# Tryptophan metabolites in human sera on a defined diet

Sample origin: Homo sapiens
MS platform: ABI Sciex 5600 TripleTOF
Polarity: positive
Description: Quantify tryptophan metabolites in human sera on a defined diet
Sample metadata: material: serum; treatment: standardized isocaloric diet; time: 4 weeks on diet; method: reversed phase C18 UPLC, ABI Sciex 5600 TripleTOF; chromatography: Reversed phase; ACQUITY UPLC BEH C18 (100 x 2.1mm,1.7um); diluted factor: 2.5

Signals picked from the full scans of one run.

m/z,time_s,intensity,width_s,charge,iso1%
405.419,1127,6.8e1,28,-,-
123.091,1127,5.5e1,32,-,-
102.135,1127,3.4e1,16,-,-
368.342,1129,5.1e1,12,-,-
226.975,1129,3.2e1,16,-,-
254.238,1132,1.8e2,9,-,-
385.334,1132,1.0e2,12,-,-
407.390,1132,9.1e1,30,-,-
54.035,1132,9.1e1,25,-,-
442.347,1132,8.3e1,25,-,-
336.165,1132,6.8e1,28,-,-
51.012,1132,6.1e1,21,-,-
383.357,1132,4.7e1,21,-,-
350.291,1132,4.6e1,21,-,-
223.191,1134,9.5e1,25,-,-
432.443,1134,7.4e1,18,-,-
124.097,1136,4.3e2,110,-,-
441.346,1136,1.4e2,46,-,-
419.358,1136,1.3e2,28,-,-
392.383,1136,8.3e1,34,-,-
363.319,1136,6.6e1,23,-,-
185.133,1136,5.6e1,21,-,-
255.223,1136,5.2e1,23,-,-
125.116,1136,3.9e1,16,-,-
390.816,1139,5.5e2,11,1,37
398.385,1139,5.5e2,11,-,-
429.420,1139,4.8e2,32,1,40
319.229,1139,4.7e2,18,-,-
356.332,1139,2.7e2,16,-,-
411.311,1139,2.7e2,16,-,-
279.189,1139,2.6e2,18,-,-
404.833,1139,2.5e2,11,-,-
405.335,1139,2.2e2,21,-,-
391.375,1139,2.2e2,28,-,-
428.335,1139,2.2e2,7,-,-
378.368,1139,2.0e2,14,2,74
325.237,1139,1.9e2,14,-,-
355.328,1139,1.9e2,11,-,-
425.329,1139,1.8e2,21,2,81
261.174,1139,1.8e2,25,-,-
339.201,1139,1.7e2,37,-,-
405.831,1139,1.5e2,14,-,-
220.205,1139,1.5e2,7,-,-
205.106,1139,1.4e2,30,-,-
303.248,1139,1.4e2,16,-,-
422.812,1139,1.4e2,23,-,-
416.823,1139,1.4e2,11,-,-
236.191,1139,1.3e2,28,-,-
487.418,1139,1.3e2,21,-,-
397.880,1139,1.3e2,16,-,-
435.400,1139,1.2e2,21,-,-
371.141,1139,1.2e2,37,-,-
436.393,1139,1.2e2,21,-,-
393.377,1139,1.2e2,16,-,-
270.304,1139,1.1e2,18,-,-
341.131,1139,1.1e2,51,-,-
265.281,1139,1.1e2,14,-,-
385.877,1139,1.1e2,25,-,-
467.423,1139,1.0e2,25,-,-
283.294,1139,1.0e2,21,-,-
355.107,1139,9.6e1,34,-,-
383.339,1139,9.4e1,21,-,-
321.242,1139,8.6e1,16,-,-
311.182,1139,8.4e1,25,-,-
137.143,1139,4.1e1,28,-,-
310.342,1139,3.8e1,23,-,-
404.328,1141,1.8e2,21,-,-
379.793,1141,1.1e2,18,-,-
327.237,1141,9.2e1,16,-,-
215.147,1141,7.4e1,21,-,-
121.111,1141,6.6e1,37,-,-
367.856,1141,6.0e1,34,-,-
171.116,1141,5.9e1,30,-,-
395.427,1141,5.8e1,18,-,-
437.337,1141,4.7e1,23,-,-
362.343,1143,6.3e2,18,1,40
208.191,1143,4.7e2,21,-,-
406.339,1143,4.3e2,14,-,-
368.356,1143,3.7e2,16,-,-
351.323,1143,3.6e2,23,1,23
175.164,1143,3.5e2,11,-,-
424.326,1143,3.0e2,14,-,-
251.208,1143,2.5e2,14,-,-
249.195,1143,2.0e2,14,-,-
296.325,1143,1.8e2,16,-,-
220.193,1143,1.4e2,16,-,-
425.366,1143,1.0e2,16,-,-
109.110,1143,9.6e1,21,-,-
372.360,1143,8.9e1,34,-,-
147.128,1143,7.9e1,11,-,-
445.423,1143,7.6e1,11,-,-
387.306,1143,6.1e1,14,-,-
193.141,1143,6.0e1,41,-,-
383.336,1143,5.9e1,30,-,-
197.172,1143,5.9e1,21,-,-
151.126,1143,5.5e1,28,-,-
133.112,1143,5.4e1,18,-,-
151.161,1143,5.3e1,14,-,-
271.144,1143,5.1e1,23,-,-
297.275,1143,4.1e1,14,-,-
295.259,1143,3.9e1,18,-,-
198.204,1145,6.3e2,14,-,-
266.200,1145,5.4e2,14,1,18
163.163,1145,3.4e2,14,-,-
222.203,1145,2.7e2,11,-,-
192.167,1145,2.7e2,11,-,-
95.092,1145,1.7e2,23,-,-
181.176,1145,1.4e2,11,-,-
149.145,1145,1.1e2,14,-,-
107.093,1145,1.1e2,14,-,-
242.199,1145,9.6e1,9,-,-
81.075,1145,9.6e1,23,-,-
224.188,1145,9.5e1,14,-,-
273.194,1145,9.4e1,21,-,-
131.096,1145,8.6e1,9,-,-
125.104,1145,8.5e1,16,-,-
93.076,1145,6.7e1,14,-,-
207.158,1145,6.0e1,28,-,-
92.043,1145,5.9e1,21,-,-
123.126,1145,5.7e1,16,-,-
111.089,1145,5.7e1,18,-,-
135.129,1145,5.2e1,30,-,-
179.159,1145,4.9e1,23,-,-
158.167,1145,4.1e1,18,-,-
161.148,1145,4.0e1,16,-,-
155.120,1145,3.8e1,16,-,-
312.180,1148,1.3e2,11,-,-
371.400,1148,8.3e1,21,-,-
381.392,1148,8.2e1,14,-,-
313.305,1148,7.9e1,14,-,-
284.322,1148,6.3e1,25,-,-
262.280,1150,5.5e2,9,-,-
423.818,1150,3.5e2,21,1,46
379.285,1150,3.4e2,21,-,-
413.827,1150,2.3e2,21,-,-
380.287,1150,2.2e2,23,-,-
385.324,1150,2.1e2,23,-,-
256.290,1150,2.0e2,9,-,-
367.352,1150,2.0e2,11,-,-
403.824,1150,1.9e2,21,-,-
463.383,1150,1.1e2,16,-,-
313.178,1150,9.9e1,44,-,-
391.878,1150,9.3e1,28,-,-
261.156,1150,9.0e1,30,-,-
165.105,1150,8.4e1,25,-,-
426.334,1150,8.3e1,16,-,-
315.211,1150,8.0e1,32,-,-
371.858,1150,6.5e1,11,-,-
402.812,1150,6.5e1,14,-,-
97.108,1150,6.2e1,23,-,-
123.092,1150,5.0e1,12,-,-
102.099,1150,4.2e1,23,-,-
119.095,1150,4.2e1,16,-,-
109.073,1150,4.1e1,23,-,-
362.311,1152,2.7e2,14,2,61
358.345,1152,2.1e2,21,-,-
445.368,1152,2.0e2,18,-,-
385.796,1152,1.9e2,23,-,-
219.198,1152,1.7e2,21,-,-
314.281,1152,1.5e2,18,-,-
351.824,1152,1.4e2,23,2,56
377.782,1152,1.3e2,12,-,-
126.971,1152,1.3e2,41,-,-
218.131,1152,1.1e2,30,-,-
271.290,1152,1.1e2,18,-,-
144.009,1152,9.1e1,32,-,-
239.261,1152,8.2e1,32,-,-
279.121,1152,7.9e1,60,-,-
393.256,1152,7.6e1,7,-,-
234.117,1152,7.3e1,23,-,-
179.125,1152,7.2e1,9,-,-
239.186,1152,6.3e1,37,-,-
169.102,1152,6.1e1,41,-,-
188.073,1155,7.0e1,14,-,-
125.973,1155,4.4e1,23,-,-
171.095,1159,4.9e1,16,-,-
181.100,1159,4.2e1,28,-,-
75.048,1159,2.8e1,18,-,-
186.002,1164,3.6e1,34,-,-
105.962,1164,3.5e1,14,-,-
143.048,1166,5.1e1,28,-,-
132.014,1171,1.9e2,34,-,-
122.030,1171,4.8e1,37,-,-
62.986,1173,2.7e1,23,-,-
116.985,1178,2.0e2,28,-,-
131.976,1178,9.2e1,21,-,-
138.978,1178,4.7e1,16,-,-
135.127,1178,2.5e1,30,-,-
98.456,1180,1.9e1,18,-,-
53.941,1182,3.3e1,28,-,-
101.972,1185,1.3e2,11,-,-
140.970,1185,1.1e2,18,-,-
148.988,1187,2.4e1,14,-,-
189.976,1191,2.5e1,21,-,-
246.885,1194,2.2e2,14,-,-
98.991,1194,1.5e2,12,-,-
109.109,1194,1.3e2,12,-,-
243.993,1194,1.2e2,18,-,-
